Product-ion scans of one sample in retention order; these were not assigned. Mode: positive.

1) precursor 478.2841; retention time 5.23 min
- 60.0798 | 69
- 86.0947 | 186
- 104.1049 | 1000
- 120.0782 | 53
- 124.9973 | 124
- 126.0196 | 35
- 184.0697 | 236

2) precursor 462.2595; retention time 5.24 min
- 79.0527 | 236
- 81.0684 | 302
- 91.0525 | 190
- 93.0681 | 202
- 95.0836 | 207
- 105.0678 | 264
- 107.0834 | 164
- 119.0834 | 216
- 126.0196 | 912
- 131.0833 | 177
- 145.0983 | 236
- 157.0981 | 227
- 159.1133 | 252
- 185.1286 | 175
- 209.1284 | 221
- 319.2356 | 254
- 337.2460 | 540
- 462.2563 | 1000

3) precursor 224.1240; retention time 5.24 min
- 58.0642 | 145
- 60.0799 | 73
- 77.0371 | 31
- 79.0527 | 256
- 91.0524 | 196
- 93.0680 | 736
- 95.0472 | 66
- 103.0521 | 32
- 105.0427 | 44
- 113.9614 | 39
- 119.0470 | 77
- 121.0624 | 240
- 165.0514 | 433
- 224.1237 | 1000

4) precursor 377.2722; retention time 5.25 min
- 55.0534 | 238
- 67.0530 | 408
- 69.0685 | 252
- 72.0794 | 653
- 79.0528 | 421
- 81.0683 | 358
- 91.0524 | 368
- 93.0681 | 345
- 95.0837 | 323
- 105.0680 | 286
- 107.0835 | 253
- 119.0833 | 222
- 121.0985 | 186
- 131.0827 | 274
- 214.1181 | 628
- 342.2361 | 262
- 359.2618 | 1000
- 377.2735 | 940

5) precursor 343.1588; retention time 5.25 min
- 55.0534 | 62
- 67.0530 | 100
- 69.0686 | 81
- 81.0683 | 83
- 82.0634 | 110
- 84.0791 | 1000
- 91.0524 | 68
- 117.0678 | 70
- 126.0890 | 132
- 128.0680 | 92
- 130.0838 | 95
- 174.0880 | 135
- 186.0875 | 281
- 198.0873 | 58
- 238.1171 | 81
- 255.1445 | 99
- 297.1531 | 56
- 343.1586 | 312

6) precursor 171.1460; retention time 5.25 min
- 55.0534 | 192
- 72.0430 | 1000
- 83.0840 | 313
- 89.0692 | 891
- 129.0673 | 82
- 171.1459 | 743

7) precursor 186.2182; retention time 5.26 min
- 57.0690 | 115
- 59.9395 | 40
- 74.0950 | 60
- 94.0136 | 18
- 100.9650 | 64
- 110.8972 | 14
- 115.9515 | 35
- 116.9597 | 28
- 117.9672 | 27
- 118.9650 | 38
- 119.9729 | 27
- 123.0784 | 19
- 130.1566 | 177
- 132.9548 | 24
- 136.1246 | 14
- 144.9535 | 17
- 162.9646 | 21
- 186.2180 | 1000

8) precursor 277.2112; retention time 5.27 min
- 55.0534 | 156
- 67.0530 | 489
- 69.0686 | 145
- 79.0526 | 365
- 81.0682 | 399
- 91.0524 | 264
- 93.0682 | 557
- 95.0474 | 103
- 95.0836 | 276
- 105.0680 | 164
- 107.0834 | 274
- 109.0625 | 112
- 119.0837 | 93
- 121.0990 | 440
- 135.1142 | 440
- 149.1295 | 190
- 157.0466 | 193
- 277.2109 | 1000

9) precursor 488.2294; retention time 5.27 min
- 74.0586 | 125
- 81.0683 | 52
- 84.0792 | 46
- 86.0947 | 107
- 98.0583 | 52
- 120.0787 | 244
- 125.0448 | 72
- 126.0527 | 53
- 140.0680 | 73
- 154.0833 | 259
- 164.0678 | 69
- 166.0831 | 290
- 182.0778 | 726
- 209.0884 | 49
- 227.0982 | 88
- 251.1335 | 122
- 295.1596 | 1000
- 323.1539 | 346

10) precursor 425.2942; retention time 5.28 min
- 55.0535 | 32
- 56.0487 | 38
- 67.0531 | 44
- 81.0682 | 35
- 84.0792 | 1000
- 93.0681 | 35
- 95.0837 | 56
- 111.0531 | 42
- 124.0731 | 38
- 234.1449 | 66
- 250.2119 | 46
- 278.2071 | 110
- 371.2487 | 53
- 379.2871 | 146
- 407.2807 | 39
- 425.2928 | 377

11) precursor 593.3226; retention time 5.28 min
- 65.9246 | 37
- 121.0860 | 43
- 136.0731 | 128
- 164.0674 | 114
- 180.0984 | 48
- 211.1189 | 123
- 212.1265 | 100
- 225.1346 | 97
- 269.1213 | 51
- 270.1304 | 56
- 271.1391 | 110
- 283.1382 | 48
- 285.1539 | 365
- 343.1581 | 548
- 344.1658 | 1000
- 468.2397 | 119
- 469.2489 | 87
- 593.3211 | 811

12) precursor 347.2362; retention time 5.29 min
- 55.0534 | 151
- 67.0530 | 327
- 69.0686 | 160
- 79.0526 | 171
- 81.0683 | 439
- 91.0525 | 163
- 93.0680 | 231
- 95.0836 | 305
- 105.0679 | 139
- 107.0837 | 110
- 109.0991 | 203
- 119.0830 | 122
- 121.0989 | 166
- 131.0829 | 103
- 133.0985 | 107
- 275.1951 | 698
- 293.2052 | 1000
- 311.2153 | 112

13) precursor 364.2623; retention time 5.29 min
- 55.0534 | 141
- 67.0530 | 269
- 69.0686 | 141
- 79.0526 | 162
- 81.0682 | 385
- 91.0524 | 137
- 93.0681 | 205
- 95.0837 | 295
- 105.0679 | 101
- 107.0834 | 165
- 109.0991 | 166
- 119.0832 | 130
- 121.0988 | 175
- 133.0987 | 100
- 257.1844 | 94
- 275.1950 | 506
- 293.2052 | 1000
- 311.2155 | 471

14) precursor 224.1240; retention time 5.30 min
- 58.0642 | 146
- 60.0798 | 84
- 77.0369 | 38
- 79.0527 | 228
- 91.0525 | 210
- 93.0681 | 709
- 95.0474 | 78
- 103.0522 | 33
- 105.0426 | 31
- 119.0468 | 77
- 121.0625 | 233
- 165.0515 | 402
- 224.1237 | 1000

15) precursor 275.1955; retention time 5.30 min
- 55.0535 | 86
- 67.0530 | 212
- 79.0525 | 161
- 81.0683 | 218
- 91.0525 | 387
- 93.0681 | 238
- 95.0835 | 100
- 105.0680 | 307
- 107.0836 | 100
- 117.0676 | 123
- 119.0832 | 188
- 121.0987 | 82
- 131.0832 | 103
- 133.0986 | 279
- 145.0984 | 123
- 147.1141 | 135
- 257.1860 | 72
- 275.1950 | 1000

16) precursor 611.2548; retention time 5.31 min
- 119.0833 | 57
- 120.0787 | 57
- 124.0733 | 67
- 126.0195 | 318
- 138.0885 | 66
- 157.0981 | 49
- 180.0984 | 1000
- 208.0596 | 79
- 209.1280 | 65
- 235.1435 | 67
- 303.1639 | 127
- 305.1785 | 64
- 317.2197 | 53
- 335.2291 | 160
- 460.2425 | 110
- 478.2520 | 357
- 496.2619 | 91
- 514.2744 | 129

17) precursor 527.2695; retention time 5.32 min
- 60.0799 | 140
- 67.0530 | 91
- 79.0527 | 65
- 81.0681 | 63
- 84.0791 | 108
- 85.0267 | 1000
- 91.0525 | 143
- 93.0679 | 50
- 95.0838 | 68
- 105.0679 | 155
- 109.0990 | 57
- 119.0832 | 124
- 122.0249 | 69
- 130.0836 | 82
- 144.0994 | 70
- 161.1296 | 57
- 331.0754 | 62
- 527.2681 | 826

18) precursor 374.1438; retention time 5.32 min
- 67.0530 | 37
- 69.0684 | 30
- 70.0637 | 28
- 79.0526 | 41
- 81.0683 | 40
- 84.0791 | 32
- 88.0740 | 28
- 91.0524 | 30
- 93.0681 | 34
- 95.0835 | 45
- 107.0829 | 29
- 215.0206 | 65
- 230.0452 | 43
- 231.0515 | 105
- 243.0517 | 153
- 275.1954 | 27
- 356.1330 | 49
- 374.1433 | 1000

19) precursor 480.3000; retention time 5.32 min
- 60.0798 | 102
- 67.0530 | 34
- 81.0682 | 38
- 86.0947 | 212
- 93.0681 | 41
- 95.0835 | 41
- 104.1050 | 1000
- 105.0678 | 39
- 119.0831 | 46
- 124.9973 | 147
- 126.0195 | 204
- 131.0830 | 40
- 133.0985 | 36
- 159.1135 | 44
- 184.0699 | 304
- 319.2355 | 36
- 337.2466 | 89
- 462.2581 | 176

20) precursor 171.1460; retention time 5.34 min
- 55.0534 | 194
- 72.0430 | 1000
- 83.0838 | 261
- 89.0692 | 912
- 128.8973 | 40
- 168.0035 | 41
- 171.1460 | 875

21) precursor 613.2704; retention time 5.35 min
- 107.0834 | 117
- 119.0833 | 108
- 126.0195 | 733
- 145.0985 | 106
- 157.0982 | 110
- 159.1138 | 112
- 185.1287 | 108
- 199.1443 | 142
- 208.0598 | 131
- 209.1284 | 208
- 213.1593 | 116
- 227.1389 | 151
- 319.2354 | 208
- 337.2455 | 363
- 462.2578 | 1000
- 480.2680 | 550
- 498.2782 | 385
- 516.2882 | 163

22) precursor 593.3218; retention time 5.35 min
- 83.0838 | 49
- 136.0731 | 134
- 164.0674 | 133
- 180.0985 | 53
- 211.1188 | 179
- 212.1265 | 100
- 225.1338 | 122
- 269.1224 | 52
- 270.1310 | 83
- 271.1385 | 112
- 283.1381 | 52
- 285.1540 | 363
- 300.1364 | 57
- 343.1581 | 531
- 344.1657 | 1000
- 468.2382 | 152
- 469.2480 | 92
- 593.3208 | 891

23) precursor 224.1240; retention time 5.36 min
- 53.0378 | 26
- 58.0642 | 127
- 60.0798 | 106
- 79.0527 | 243
- 91.0524 | 221
- 93.0681 | 755
- 95.0473 | 66
- 103.0522 | 25
- 105.0428 | 28
- 113.9613 | 44
- 119.0468 | 93
- 121.0625 | 280
- 165.0514 | 414
- 224.1236 | 1000

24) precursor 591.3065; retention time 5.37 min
- 55.0535 | 97
- 83.0839 | 82
- 136.0732 | 88
- 164.0673 | 91
- 197.1032 | 52
- 211.1186 | 117
- 225.1342 | 55
- 239.1126 | 75
- 240.1206 | 55
- 256.1155 | 86
- 271.1386 | 76
- 299.1330 | 1000
- 318.1537 | 43
- 333.1764 | 63
- 343.1581 | 535
- 406.2032 | 67
- 466.2240 | 872
- 591.3053 | 879

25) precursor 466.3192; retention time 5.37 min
- 69.0687 | 46
- 83.0587 | 112
- 86.0948 | 138
- 91.0527 | 37
- 93.0430 | 61
- 93.0678 | 39
- 95.0584 | 148
- 105.0679 | 38
- 110.0692 | 1000
- 112.0737 | 58
- 112.0849 | 39
- 156.0736 | 175
- 181.1307 | 55
- 209.1246 | 44
- 225.1554 | 81
- 253.1496 | 81
- 420.3155 | 68
- 466.3192 | 805

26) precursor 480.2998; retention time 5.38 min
- 60.0798 | 72
- 81.0682 | 37
- 86.0947 | 212
- 104.1049 | 1000
- 105.0680 | 33
- 119.0832 | 31
- 124.9974 | 136
- 126.0195 | 134
- 145.0980 | 38
- 157.0980 | 43
- 159.1140 | 31
- 184.0699 | 271
- 209.1287 | 37
- 337.2461 | 68
- 462.2570 | 157

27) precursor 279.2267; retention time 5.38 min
- 55.0533 | 41
- 67.0530 | 154
- 69.0685 | 41
- 79.0526 | 48
- 81.0683 | 169
- 93.0681 | 52
- 95.0473 | 40
- 95.0836 | 155
- 107.0831 | 42
- 109.0991 | 74
- 121.0987 | 37
- 123.1142 | 36
- 149.0204 | 37
- 173.0480 | 150
- 201.0423 | 500
- 219.0525 | 1000
- 261.2159 | 44
- 279.2258 | 162

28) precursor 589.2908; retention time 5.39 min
- 84.0792 | 97
- 86.0948 | 156
- 120.0783 | 185
- 211.1187 | 81
- 299.1334 | 108
- 318.1527 | 84
- 331.1640 | 68
- 333.1769 | 429
- 346.1841 | 1000
- 348.1997 | 318
- 392.1892 | 83
- 405.1953 | 114
- 406.2036 | 224
- 464.2098 | 721
- 465.2156 | 515
- 466.2215 | 106
- 510.3732 | 77
- 589.2900 | 818

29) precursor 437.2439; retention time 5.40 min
- 67.0529 | 77
- 69.0687 | 68
- 79.0526 | 62
- 84.0791 | 107
- 85.0631 | 54
- 86.0946 | 57
- 91.0525 | 60
- 93.0682 | 64
- 95.0837 | 135
- 105.0678 | 88
- 121.0627 | 56
- 131.0831 | 62
- 133.0983 | 60
- 159.1146 | 60
- 187.1082 | 78
- 390.3011 | 61
- 419.2366 | 220
- 437.2433 | 1000

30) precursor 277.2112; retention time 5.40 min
- 67.0530 | 96
- 68.9958 | 78
- 79.0527 | 111
- 81.0681 | 130
- 91.0524 | 66
- 93.0679 | 129
- 95.0837 | 70
- 105.0164 | 89
- 107.0833 | 76
- 111.0054 | 67
- 121.0992 | 76
- 129.0156 | 150
- 133.0468 | 306
- 135.1143 | 87
- 138.9996 | 79
- 157.0465 | 1000
- 203.0877 | 71
- 277.2109 | 313

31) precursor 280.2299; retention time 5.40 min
- 55.0534 | 93
- 67.0531 | 351
- 68.0563 | 145
- 69.0686 | 166
- 79.0527 | 117
- 81.0683 | 363
- 82.0716 | 200
- 93.0679 | 155
- 95.0838 | 293
- 96.0870 | 154
- 109.0991 | 117
- 174.0515 | 106
- 201.0425 | 271
- 202.0462 | 479
- 219.0526 | 442
- 220.0561 | 1000
- 262.2191 | 141
- 280.2296 | 585

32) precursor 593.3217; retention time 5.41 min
- 55.0534 | 37
- 83.0838 | 37
- 136.0731 | 107
- 164.0675 | 120
- 180.0984 | 69
- 211.1189 | 161
- 212.1265 | 90
- 225.1337 | 139
- 269.1233 | 50
- 270.1310 | 71
- 271.1386 | 95
- 283.1383 | 61
- 285.1537 | 392
- 343.1580 | 521
- 344.1656 | 1000
- 468.2389 | 139
- 469.2473 | 95
- 593.3207 | 787

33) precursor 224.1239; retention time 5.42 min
- 58.0643 | 142
- 60.0799 | 86
- 77.0371 | 23
- 79.0527 | 231
- 91.0524 | 203
- 93.0681 | 734
- 95.0471 | 59
- 103.0522 | 25
- 105.0427 | 34
- 113.9614 | 31
- 119.0469 | 81
- 121.0625 | 272
- 165.0515 | 407
- 224.1237 | 1000

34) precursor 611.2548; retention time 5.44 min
- 107.0834 | 139
- 126.0195 | 735
- 166.0836 | 276
- 168.0983 | 143
- 180.0984 | 922
- 199.1445 | 136
- 208.0599 | 195
- 209.1289 | 133
- 227.1386 | 220
- 235.1430 | 146
- 317.2197 | 198
- 335.2301 | 539
- 353.2395 | 145
- 460.2433 | 304
- 478.2536 | 1000
- 496.2648 | 254
- 514.2737 | 536
- 531.3008 | 159

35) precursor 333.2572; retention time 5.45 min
- 55.0534 | 190
- 67.0530 | 686
- 69.0686 | 304
- 79.0526 | 248
- 81.0683 | 858
- 83.0839 | 131
- 93.0680 | 307
- 95.0837 | 776
- 97.0993 | 111
- 107.0835 | 235
- 109.0991 | 386
- 121.0987 | 202
- 123.1145 | 177
- 135.1142 | 154
- 137.1297 | 109
- 261.2157 | 263
- 279.2263 | 1000
- 297.2368 | 124

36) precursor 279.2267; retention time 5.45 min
- 55.0535 | 35
- 67.0530 | 125
- 69.0685 | 46
- 79.0526 | 39
- 81.0683 | 133
- 93.0683 | 40
- 95.0472 | 36
- 95.0837 | 124
- 107.0834 | 30
- 109.0990 | 60
- 121.0989 | 31
- 149.0208 | 40
- 171.0322 | 39
- 173.0481 | 131
- 201.0425 | 517
- 219.0526 | 1000
- 261.2169 | 35
- 279.2259 | 165

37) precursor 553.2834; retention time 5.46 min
- 60.0798 | 81
- 67.0530 | 113
- 79.0527 | 138
- 81.0684 | 78
- 84.0428 | 171
- 85.0267 | 875
- 91.0525 | 210
- 93.0681 | 83
- 95.0835 | 55
- 105.0679 | 103
- 107.0831 | 64
- 117.0677 | 86
- 119.0834 | 124
- 130.0474 | 198
- 131.0831 | 65
- 144.0992 | 71
- 331.1826 | 72
- 553.2828 | 1000

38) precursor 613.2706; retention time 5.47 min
- 107.0834 | 94
- 119.0833 | 97
- 126.0195 | 583
- 145.0983 | 99
- 157.0980 | 99
- 159.1137 | 120
- 185.1288 | 106
- 199.1443 | 131
- 208.0598 | 126
- 209.1283 | 182
- 213.1593 | 90
- 227.1386 | 129
- 319.2355 | 161
- 337.2457 | 312
- 462.2578 | 1000
- 480.2679 | 529
- 498.2784 | 391
- 516.2886 | 161

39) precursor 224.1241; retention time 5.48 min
- 58.0642 | 161
- 60.0798 | 96
- 79.0527 | 239
- 91.0524 | 187
- 93.0681 | 741
- 95.0473 | 68
- 103.0522 | 44
- 105.0429 | 42
- 113.9616 | 23
- 119.0471 | 75
- 121.0624 | 231
- 165.0515 | 397
- 224.1237 | 1000

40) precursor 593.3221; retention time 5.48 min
- 55.0534 | 49
- 65.9243 | 54
- 120.0790 | 51
- 136.0732 | 111
- 164.0673 | 113
- 180.0984 | 156
- 211.1192 | 116
- 212.1273 | 79
- 225.1345 | 83
- 269.1239 | 49
- 283.1365 | 65
- 285.1545 | 309
- 300.1358 | 53
- 343.1582 | 521
- 344.1658 | 1000
- 468.2370 | 123
- 469.2480 | 86
- 593.3204 | 890

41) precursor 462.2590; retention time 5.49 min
- 79.0526 | 143
- 81.0684 | 186
- 91.0524 | 167
- 93.0680 | 232
- 95.0837 | 215
- 105.0677 | 253
- 107.0834 | 211
- 119.0835 | 192
- 126.0195 | 927
- 157.0984 | 201
- 159.1139 | 161
- 199.1445 | 190
- 208.0592 | 189
- 209.1284 | 279
- 213.1599 | 165
- 319.2372 | 206
- 337.2460 | 602
- 462.2578 | 1000

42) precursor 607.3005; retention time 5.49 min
- 106.0634 | 48
- 148.0728 | 406
- 149.0812 | 34
- 166.0831 | 1000
- 180.0980 | 41
- 273.1543 | 54
- 291.1644 | 381
- 301.1496 | 39
- 321.1787 | 31
- 346.1829 | 59
- 464.2068 | 45
- 465.2165 | 37
- 589.2898 | 68
- 607.2954 | 40

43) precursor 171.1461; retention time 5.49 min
- 55.0535 | 252
- 72.0430 | 1000
- 83.0840 | 267
- 89.0693 | 835
- 113.1050 | 42
- 171.1459 | 865

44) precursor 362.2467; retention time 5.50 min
- 55.0534 | 257
- 67.0530 | 214
- 69.0685 | 215
- 72.0794 | 250
- 79.0526 | 282
- 81.0684 | 377
- 91.0525 | 184
- 93.0680 | 313
- 95.0837 | 223
- 97.0994 | 179
- 107.0834 | 149
- 109.0992 | 139
- 119.0833 | 160
- 121.0989 | 357
- 125.0937 | 159
- 273.1798 | 165
- 291.1888 | 353
- 309.1996 | 1000

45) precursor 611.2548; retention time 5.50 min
- 108.0785 | 170
- 119.0833 | 131
- 126.0194 | 804
- 148.0727 | 211
- 150.0884 | 155
- 166.0831 | 564
- 167.0869 | 266
- 168.0988 | 222
- 180.0985 | 270
- 208.0595 | 146
- 293.1786 | 200
- 317.2207 | 138
- 335.2303 | 483
- 460.2419 | 264
- 478.2527 | 1000
- 496.2635 | 326
- 514.2742 | 509
- 531.2994 | 135

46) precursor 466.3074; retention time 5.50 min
- 57.0327 | 43
- 60.0799 | 145
- 67.0529 | 49
- 69.0686 | 39
- 81.0684 | 51
- 85.0267 | 1000
- 86.0948 | 39
- 95.0584 | 39
- 110.0692 | 176
- 120.0788 | 57
- 123.0417 | 533
- 130.0474 | 39
- 137.0565 | 44
- 144.0989 | 42
- 156.0739 | 55
- 305.2047 | 115
- 407.2349 | 49
- 466.3092 | 952

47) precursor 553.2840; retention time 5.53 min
- 58.0643 | 41
- 60.0798 | 159
- 67.0530 | 78
- 79.0527 | 96
- 81.0683 | 58
- 84.0792 | 84
- 85.0268 | 1000
- 91.0525 | 117
- 93.0681 | 67
- 105.0679 | 73
- 117.0676 | 53
- 119.0833 | 54
- 122.0247 | 65
- 130.0838 | 82
- 131.0831 | 72
- 144.0992 | 88
- 331.1837 | 51
- 553.2831 | 758

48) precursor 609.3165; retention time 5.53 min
- 83.0840 | 79
- 106.0630 | 96
- 108.0786 | 347
- 126.0891 | 105
- 148.0729 | 499
- 150.0884 | 360
- 166.0831 | 1000
- 168.0987 | 599
- 273.1542 | 96
- 275.1695 | 77
- 291.1648 | 440
- 293.1801 | 523
- 301.1496 | 57
- 343.1588 | 49
- 359.1520 | 50
- 484.2369 | 72
- 591.3094 | 59
- 609.3155 | 70

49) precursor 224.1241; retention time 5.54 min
- 58.0643 | 143
- 60.0798 | 90
- 77.0370 | 26
- 79.0527 | 259
- 91.0524 | 222
- 93.0681 | 721
- 95.0474 | 66
- 103.0523 | 40
- 105.0427 | 41
- 113.9614 | 23
- 119.0468 | 86
- 121.0626 | 245
- 165.0515 | 408
- 224.1237 | 1000

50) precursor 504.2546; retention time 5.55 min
- 67.0531 | 80
- 81.0682 | 102
- 91.0525 | 73
- 93.0681 | 105
- 95.0838 | 73
- 105.0680 | 98
- 107.0835 | 79
- 119.0832 | 102
- 145.0986 | 105
- 157.0981 | 69
- 169.0974 | 68
- 171.1141 | 70
- 211.1436 | 103
- 335.2296 | 111
- 353.2401 | 417
- 371.2505 | 1000
- 389.2594 | 80
- 424.2982 | 433

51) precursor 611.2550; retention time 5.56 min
- 119.0834 | 137
- 126.0196 | 727
- 168.0986 | 141
- 169.0974 | 134
- 180.0982 | 208
- 197.1292 | 131
- 199.1444 | 138
- 209.1287 | 191
- 227.1389 | 178
- 235.1438 | 158
- 293.1811 | 145
- 317.2206 | 132
- 335.2303 | 513
- 353.2388 | 131
- 460.2421 | 355
- 478.2533 | 1000
- 496.2614 | 289
- 514.2731 | 522

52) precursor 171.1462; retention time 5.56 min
- 55.0534 | 223
- 72.0430 | 1000
- 76.0207 | 43
- 83.0839 | 308
- 89.0692 | 853
- 100.1105 | 61
- 109.0566 | 48
- 143.0834 | 47
- 171.1461 | 854

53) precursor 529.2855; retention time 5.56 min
- 60.0799 | 167
- 67.0531 | 147
- 69.0685 | 149
- 79.0527 | 115
- 81.0683 | 121
- 84.0431 | 73
- 84.0792 | 147
- 85.0268 | 1000
- 91.0526 | 81
- 93.0681 | 207
- 95.0837 | 116
- 107.0836 | 105
- 121.0990 | 107
- 122.0247 | 91
- 130.0838 | 72
- 187.1439 | 81
- 307.1854 | 96
- 529.2837 | 880

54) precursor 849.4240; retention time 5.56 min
- 69.0321 | 64
- 70.0640 | 54
- 81.0320 | 78
- 85.0265 | 49
- 97.0265 | 199
- 98.9823 | 255
- 99.0421 | 69
- 109.0266 | 219
- 127.0366 | 1000
- 225.0115 | 500
- 243.0217 | 226

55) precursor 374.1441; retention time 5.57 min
- 67.0531 | 28
- 79.0524 | 31
- 81.0682 | 34
- 86.0948 | 39
- 95.0839 | 39
- 105.0681 | 28
- 107.0836 | 26
- 109.0991 | 29
- 117.0676 | 25
- 119.0829 | 24
- 215.0212 | 78
- 230.0458 | 44
- 231.0513 | 59
- 243.0520 | 173
- 292.6913 | 28
- 332.1366 | 24
- 356.1336 | 82
- 374.1433 | 1000

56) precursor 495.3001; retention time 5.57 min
- 55.0534 | 78
- 57.0327 | 123
- 67.0529 | 112
- 69.0687 | 61
- 81.0682 | 196
- 83.0841 | 68
- 84.0791 | 49
- 86.0945 | 45
- 93.0678 | 68
- 95.0837 | 211
- 97.1000 | 42
- 98.9823 | 1000
- 105.0677 | 48
- 109.0989 | 97
- 121.0993 | 45
- 155.0074 | 979
- 173.0180 | 230
- 229.0427 | 112

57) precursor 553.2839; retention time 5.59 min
- 60.0798 | 157
- 67.0530 | 84
- 79.0527 | 89
- 81.0682 | 55
- 84.0791 | 102
- 85.0268 | 1000
- 91.0525 | 136
- 93.0680 | 65
- 95.0837 | 50
- 105.0679 | 85
- 117.0675 | 68
- 119.0832 | 57
- 122.0247 | 61
- 130.0838 | 96
- 131.0829 | 72
- 144.0993 | 102
- 331.1840 | 47
- 553.2832 | 869

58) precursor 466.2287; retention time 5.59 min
- 56.0485 | 138
- 68.0482 | 183
- 69.0685 | 136
- 79.0527 | 127
- 81.0684 | 128
- 84.0426 | 196
- 85.0268 | 439
- 86.0947 | 1000
- 110.0694 | 301
- 112.0734 | 321
- 113.0687 | 203
- 123.0416 | 235
- 124.1099 | 222
- 181.1303 | 465
- 209.1247 | 319
- 225.1553 | 599
- 253.1496 | 659
- 418.2231 | 145

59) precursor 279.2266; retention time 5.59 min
- 67.0531 | 74
- 81.0683 | 84
- 95.0836 | 55
- 109.0990 | 32
- 171.0325 | 31
- 173.0481 | 136
- 201.0424 | 473
- 219.0526 | 1000
- 279.2259 | 69

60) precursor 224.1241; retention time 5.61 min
- 58.0642 | 156
- 60.0798 | 72
- 77.0370 | 24
- 79.0527 | 244
- 91.0524 | 230
- 93.0681 | 713
- 95.0474 | 66
- 103.0522 | 29
- 105.0427 | 47
- 113.9614 | 43
- 119.0468 | 89
- 121.0625 | 247
- 159.9657 | 21
- 165.0514 | 426
- 224.1236 | 1000

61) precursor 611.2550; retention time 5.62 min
- 81.0683 | 99
- 93.0680 | 109
- 126.0195 | 763
- 157.0981 | 105
- 169.0990 | 97
- 180.0986 | 130
- 208.0597 | 144
- 209.1285 | 96
- 211.1436 | 113
- 235.1437 | 100
- 317.2210 | 185
- 335.2299 | 459
- 353.2389 | 160
- 460.2410 | 345
- 478.2531 | 1000
- 496.2630 | 291
- 514.2733 | 595
- 531.2990 | 135

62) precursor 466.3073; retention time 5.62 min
- 57.0327 | 37
- 60.0798 | 161
- 69.0686 | 34
- 84.0791 | 37
- 85.0267 | 1000
- 86.0947 | 83
- 95.0835 | 39
- 110.0692 | 32
- 123.0417 | 627
- 125.0685 | 50
- 144.0993 | 31
- 181.1302 | 36
- 209.1244 | 161
- 225.1552 | 59
- 253.1497 | 50
- 305.2050 | 139
- 407.2335 | 58
- 466.3076 | 899

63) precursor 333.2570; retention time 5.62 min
- 55.0535 | 281
- 67.0530 | 752
- 69.0686 | 261
- 79.0527 | 267
- 81.0683 | 923
- 83.0837 | 140
- 91.0524 | 192
- 93.0683 | 355
- 95.0837 | 865
- 97.0994 | 182
- 105.0678 | 215
- 107.0836 | 275
- 109.0991 | 375
- 121.0988 | 278
- 123.1145 | 207
- 147.1141 | 135
- 261.2164 | 221
- 279.2268 | 1000

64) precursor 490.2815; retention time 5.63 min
- 69.0686 | 66
- 70.0638 | 87
- 86.0947 | 1000
- 116.0683 | 213
- 229.1503 | 62
- 234.1442 | 190
- 262.1383 | 126
- 375.2206 | 35

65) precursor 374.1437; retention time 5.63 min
- 55.0534 | 41
- 67.0532 | 74
- 69.0686 | 41
- 79.0526 | 43
- 81.0683 | 102
- 91.0524 | 48
- 93.0680 | 78
- 95.0835 | 78
- 105.0676 | 48
- 109.0991 | 60
- 119.0832 | 50
- 215.0203 | 64
- 230.0435 | 50
- 231.0520 | 94
- 243.0521 | 131
- 356.1324 | 43
- 357.2393 | 41
- 374.1434 | 1000

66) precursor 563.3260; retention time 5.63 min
- 55.0534 | 76
- 60.0798 | 230
- 67.0529 | 131
- 69.0686 | 59
- 79.0527 | 91
- 81.0684 | 131
- 85.0267 | 736
- 86.0945 | 55
- 93.0680 | 122
- 95.0837 | 97
- 107.0835 | 61
- 121.0982 | 68
- 126.0195 | 395
- 135.1145 | 79
- 144.0990 | 79
- 277.2106 | 77
- 438.3139 | 150
- 563.3259 | 1000

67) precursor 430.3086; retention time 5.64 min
- 55.0534 | 30
- 57.0327 | 31
- 60.0798 | 168
- 67.0530 | 50
- 69.0686 | 55
- 81.0682 | 75
- 83.0839 | 36
- 85.0268 | 1000
- 93.0682 | 34
- 95.0837 | 73
- 107.0834 | 30
- 109.0993 | 38
- 114.0644 | 31
- 119.0834 | 35
- 135.1143 | 34
- 144.0990 | 43
- 287.2151 | 83
- 430.3079 | 748

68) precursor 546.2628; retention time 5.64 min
- 57.0325 | 37
- 60.0798 | 157
- 67.0532 | 58
- 84.0794 | 34
- 85.0268 | 924
- 86.0947 | 50
- 91.0525 | 36
- 95.0837 | 40
- 120.0787 | 39
- 123.0416 | 580
- 144.0988 | 32
- 149.0569 | 31
- 163.0716 | 46
- 305.2065 | 86
- 466.3068 | 1000

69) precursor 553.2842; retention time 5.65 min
- 60.0798 | 144
- 67.0529 | 76
- 79.0527 | 112
- 81.0682 | 59
- 84.0791 | 90
- 85.0267 | 1000
- 91.0525 | 120
- 93.0681 | 71
- 95.0836 | 50
- 105.0679 | 85
- 117.0671 | 57
- 119.0835 | 52
- 122.0246 | 70
- 130.0840 | 78
- 131.0831 | 79
- 144.0992 | 98
- 331.1827 | 67
- 553.2830 | 905

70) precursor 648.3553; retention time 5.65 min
- 58.0642 | 63
- 60.0798 | 160
- 67.0530 | 157
- 76.0201 | 65
- 79.0526 | 148
- 81.0683 | 80
- 84.0791 | 198
- 85.0268 | 1000
- 91.0525 | 169
- 93.0679 | 123
- 95.0835 | 75
- 105.0681 | 105
- 117.0675 | 63
- 119.0836 | 61
- 130.0842 | 208
- 131.0834 | 60
- 144.0996 | 210
- 648.3544 | 953

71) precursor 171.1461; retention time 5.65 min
- 52.0001 | 35
- 55.0534 | 234
- 72.0430 | 1000
- 83.0838 | 218
- 89.0692 | 793
- 100.1096 | 40
- 108.9980 | 39
- 143.0826 | 79
- 171.1460 | 784

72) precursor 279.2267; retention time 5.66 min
- 67.0530 | 130
- 81.0683 | 129
- 95.0836 | 99
- 109.0990 | 40
- 149.0205 | 41
- 171.0329 | 33
- 173.0480 | 133
- 201.0425 | 523
- 219.0526 | 1000
- 279.2257 | 84

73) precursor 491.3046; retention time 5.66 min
- 69.0686 | 161
- 70.0639 | 95
- 81.0682 | 81
- 82.0635 | 162
- 84.0791 | 1000
- 86.0947 | 869
- 87.0980 | 102
- 116.0684 | 212
- 128.0682 | 172
- 128.1046 | 125
- 130.0836 | 234
- 234.1446 | 140
- 255.1652 | 145
- 262.1384 | 100
- 327.1906 | 74
- 455.2818 | 83
- 473.2917 | 748
- 491.3008 | 238

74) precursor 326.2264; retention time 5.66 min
- 67.0530 | 69
- 69.0686 | 98
- 79.0525 | 104
- 81.0683 | 128
- 83.0474 | 97
- 86.0947 | 1000
- 91.0524 | 113
- 93.0681 | 201
- 95.0834 | 76
- 107.0833 | 130
- 131.0833 | 63
- 132.0994 | 510
- 133.0986 | 172
- 135.1141 | 104
- 177.1245 | 78
- 262.2109 | 73
- 308.2175 | 151
- 326.2285 | 164

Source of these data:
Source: Mus musculus
MS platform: Q Exactive
Method: Q Exactive
Strain: C57BL/6J
Material: feces
Study: Hyperglycemic Gut Antibiotic Resilience
